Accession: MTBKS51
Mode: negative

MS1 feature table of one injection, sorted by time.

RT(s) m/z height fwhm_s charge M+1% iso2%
336 677.148 3.0e1 5 - - -
337 103.919 1.1e1 17 - - -
337 133.017 9.6e0 6 - - -
337 162.978 7.0e0 3 - - -
337 123.905 6.1e0 4 - - -
338 523.336 2.3e1 5 - - -
338 125.875 2.3e1 13 - - -
338 146.940 2.1e1 7 - - -
338 127.870 1.6e1 11 - - -
338 206.974 9.1e0 5 - - -
338 134.984 7.5e0 5 - - -
339 486.085 2.2e1 5 - - -
339 441.088 7.1e0 6 - - -
339 101.934 6.1e0 3 - - -
340 172.833 2.1e1 7 - - -
340 100.932 1.4e1 7 - - -
341 137.007 3.9e1 14 - - -
341 168.835 1.9e1 4 - - -
341 117.931 1.6e1 7 - - -
341 561.318 6.1e0 9 - - -
342 102.949 2.3e1 9 - - -
342 162.838 1.3e1 7 - - -
342 174.876 7.6e0 3 - - -
342 114.933 4.1e0 5 - - -
342 492.105 4.8e1 5 - - -
342 543.174 3.2e1 6 - - -
342 183.016 1.6e1 4 - - -
342 127.876 1.0e1 6 - - -
342 162.981 6.9e0 5 - - -
343 160.842 1.6e1 6 - - -
343 544.169 1.3e1 5 - - -
343 454.205 5.1e0 5 - - -
343 765.396 4.1e0 4 - - -
344 112.983 9.1e0 5 - - -
344 123.903 7.1e0 4 - - -
345 521.326 2.4e1 8 - - -
345 593.155 2.3e1 3 - - -
345 223.061 1.7e1 6 - - -
345 736.094 1.9e1 3 - - -
345 182.862 7.1e0 4 - - -
346 745.292 1.5e1 5 - - -
346 183.016 1.3e1 7 - - -
346 640.064 7.1e0 7 - - -
346 118.995 5.1e0 3 - - -
346 807.300 5.5e1 7 1 59 -
346 170.835 2.1e1 9 - - -
346 780.299 1.0e1 2 - - -
346 839.295 8.9e0 6 - - -
347 777.282 9.1e0 7 - - -
347 631.257 5.1e0 4 - - -
347 517.306 4.1e0 4 - - -
348 168.840 1.7e1 6 - - -
348 172.828 2.3e1 6 - - -
349 133.014 5.6e0 5 - - -
349 188.889 4.1e0 4 - - -
350 600.217 6.9e0 6 - - -
350 134.986 4.1e0 4 - - -
350 103.922 1.2e1 8 - - -
350 574.262 6.2e0 4 - - -
351 537.304 7.1e0 5 - - -
351 162.983 6.1e0 6 - - -
352 172.835 2.3e1 5 - - -
352 128.925 8.1e0 7 - - -
353 100.931 1.4e1 3 - - -
353 127.867 1.5e1 5 - - -
353 565.351 8.1e0 5 - - -
354 134.991 8.7e0 5 - - -
354 174.828 1.3e1 7 - - -
355 170.832 2.3e1 4 - - -
355 103.921 1.1e1 2 - - -
355 524.352 9.1e0 2 - - -
355 173.870 8.6e0 5 - - -
356 521.332 5.0e1 10 - - -
357 137.009 4.3e1 49 - - -
357 519.318 3.6e1 9 - - -
357 123.905 1.0e1 4 - - -
357 157.858 5.1e0 5 - - -
358 103.924 1.1e1 3 - - -
358 543.167 6.1e0 2 - - -
358 496.104 2.1e1 2 - - -
358 117.924 1.1e1 8 - - -
359 532.029 3.6e1 5 1 34 -
359 955.231 3.4e1 4 - - -
359 643.006 1.2e1 4 - - -
359 1025.155 1.0e1 5 - - -
359 578.028 4.0e1 4 1 28 -
359 481.108 3.2e1 4 - - -
359 691.946 3.1e1 3 - - -
359 168.838 2.0e1 7 - - -
359 591.169 1.9e1 8 - - -
359 999.262 1.1e1 5 - - -
360 532.038 3.0e1 4 1 40 -
360 518.073 2.8e1 4 - - -
360 1022.134 2.6e1 3 - - -
360 1008.115 2.6e1 6 - - -
360 998.289 2.2e1 3 - - -
360 662.983 1.1e1 6 - - -
360 693.934 9.1e0 6 - - -
360 133.010 8.1e0 7 - - -
360 428.108 4.3e1 5 - - -
